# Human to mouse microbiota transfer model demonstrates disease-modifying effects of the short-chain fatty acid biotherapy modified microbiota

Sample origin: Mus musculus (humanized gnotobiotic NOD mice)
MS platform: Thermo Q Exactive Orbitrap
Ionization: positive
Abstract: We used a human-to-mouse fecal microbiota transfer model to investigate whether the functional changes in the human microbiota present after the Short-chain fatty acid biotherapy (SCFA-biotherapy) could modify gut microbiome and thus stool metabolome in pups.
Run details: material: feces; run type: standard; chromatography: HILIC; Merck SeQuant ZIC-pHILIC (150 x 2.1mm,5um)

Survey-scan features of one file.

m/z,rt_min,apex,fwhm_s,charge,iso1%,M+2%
138.062,9.30,9.8e5,16,-,-,-
136.073,9.32,5.5e6,15,-,-,-
374.237,9.32,3.5e6,54,-,-,-
136.080,9.38,2.2e6,5,-,-,-
373.234,9.41,1.7e7,78,-,-,-
104.071,9.41,1.4e6,51,-,-,-
114.066,9.55,1.3e6,14,1,7,-
349.265,9.59,1.2e6,88,2,38,-
104.071,9.75,1.6e6,28,-,-,-
166.087,9.84,4.1e7,16,1,10,1
120.081,9.84,1.2e7,15,1,9,-
137.025,10.10,1.3e6,3,-,-,-
137.065,10.11,2.6e6,5,-,-,-
137.029,10.13,2.2e6,9,-,-,-
159.028,10.15,3.6e7,18,-,-,-
295.066,10.15,7.7e6,13,1,13,-
175.002,10.15,7.4e6,22,1,7,7
273.085,10.15,1.9e6,11,-,-,-
137.046,10.16,3.0e8,15,1,6,-
138.043,10.18,4.6e6,15,1,4,-
119.035,10.18,1.6e6,15,-,-,-
160.031,10.23,2.2e6,19,-,-,-
120.066,10.24,1.2e6,27,-,-,-
324.129,10.31,3.0e6,16,1,14,-
118.050,10.31,2.3e6,15,-,-,-
215.038,10.31,1.2e6,13,1,9,-
274.093,10.32,1.1e6,16,1,12,-
292.103,10.34,1.4e6,16,1,15,-
130.050,10.50,4.4e6,14,1,5,-
132.102,10.51,2.6e7,14,1,6,1
104.071,10.51,2.0e6,40,-,-,-
86.096,10.51,1.4e6,15,1,8,-
239.106,10.56,1.8e7,17,-,-,-
192.139,10.61,1.8e7,48,1,13,-
240.110,10.61,1.8e6,16,-,-,-
197.090,10.66,2.5e6,22,1,9,-
194.085,10.70,9.4e5,278,-,-,-
175.108,10.73,8.6e6,24,-,-,-
162.077,10.77,8.4e5,18,-,-,-
137.046,10.83,3.0e7,17,1,6,-
291.070,10.83,2.0e7,18,1,11,2
269.088,10.83,1.9e7,16,1,11,2
307.044,10.83,7.5e6,20,1,11,8
305.054,10.94,1.0e6,17,-,-,-
250.051,10.95,1.6e6,45,-,-,-
261.091,10.97,4.8e7,17,1,11,4
234.077,10.97,1.2e7,43,1,9,6
494.161,10.97,3.9e6,15,1,23,12
299.047,10.97,8.8e5,16,1,13,17
283.073,10.99,1.1e7,16,1,12,4
243.080,10.99,6.5e6,17,1,12,5
118.086,11.06,2.7e6,16,1,7,-
140.034,11.10,3.2e7,14,1,6,1
116.034,11.14,7.2e6,15,1,5,-
98.024,11.14,2.3e6,14,-,-,-
139.050,11.21,5.0e6,16,1,8,-
138.055,11.25,8.4e6,18,1,8,5
213.099,11.54,6.4e6,266,-,-,-
127.073,11.54,3.7e6,16,1,4,-
205.098,11.56,3.0e7,18,1,12,1
188.071,11.56,1.4e7,18,1,12,-
291.087,11.56,1.9e6,32,-,-,-
227.080,11.59,2.1e6,18,-,-,-
104.071,11.62,2.5e6,66,-,-,-
212.096,11.63,8.5e7,282,-,-,-
214.091,11.63,3.9e6,262,-,-,-
175.072,11.63,1.1e6,13,-,-,-
155.054,11.65,2.7e6,14,1,5,-
204.087,11.67,1.2e7,15,-,-,-
222.098,11.67,6.9e6,15,1,8,-
244.080,11.67,6.3e6,15,1,9,-
186.077,11.67,3.0e6,15,-,-,-
260.053,11.68,9.7e5,14,1,17,-
132.102,11.73,3.5e6,15,-,-,-
164.092,11.86,8.9e5,18,-,-,-
244.093,11.89,9.9e5,18,-,-,-
253.109,11.93,9.0e5,12,1,13,-
244.066,11.93,8.8e5,18,-,-,-
145.047,11.95,3.0e7,14,1,4,1
275.091,11.95,9.2e5,10,1,10,-
270.136,11.97,1.8e6,10,1,12,-
178.123,12.00,8.6e5,47,-,-,-
273.108,12.09,1.2e6,15,-,-,-
90.055,12.20,3.3e6,4,-,-,-
104.071,12.20,2.8e6,163,-,-,-
155.043,12.27,1.4e7,15,1,5,-
133.061,12.28,6.6e7,14,1,4,1
115.050,12.28,2.8e7,14,1,5,1
90.055,12.30,5.1e6,14,1,4,-
318.900,12.35,9.6e5,169,-,-,-
224.129,12.41,2.6e6,299,1,16,-
153.054,12.41,1.2e6,16,-,-,-
190.013,12.43,8.1e6,23,1,6,9
325.088,12.43,3.3e6,15,1,12,-
152.057,12.44,6.4e7,17,1,5,-
174.039,12.44,3.3e7,22,1,6,-
189.124,12.49,9.7e7,15,1,9,1
126.091,12.49,1.9e6,16,-,-,-
211.106,12.50,3.2e6,17,-,-,-
332.076,12.54,2.8e6,27,-,-,-
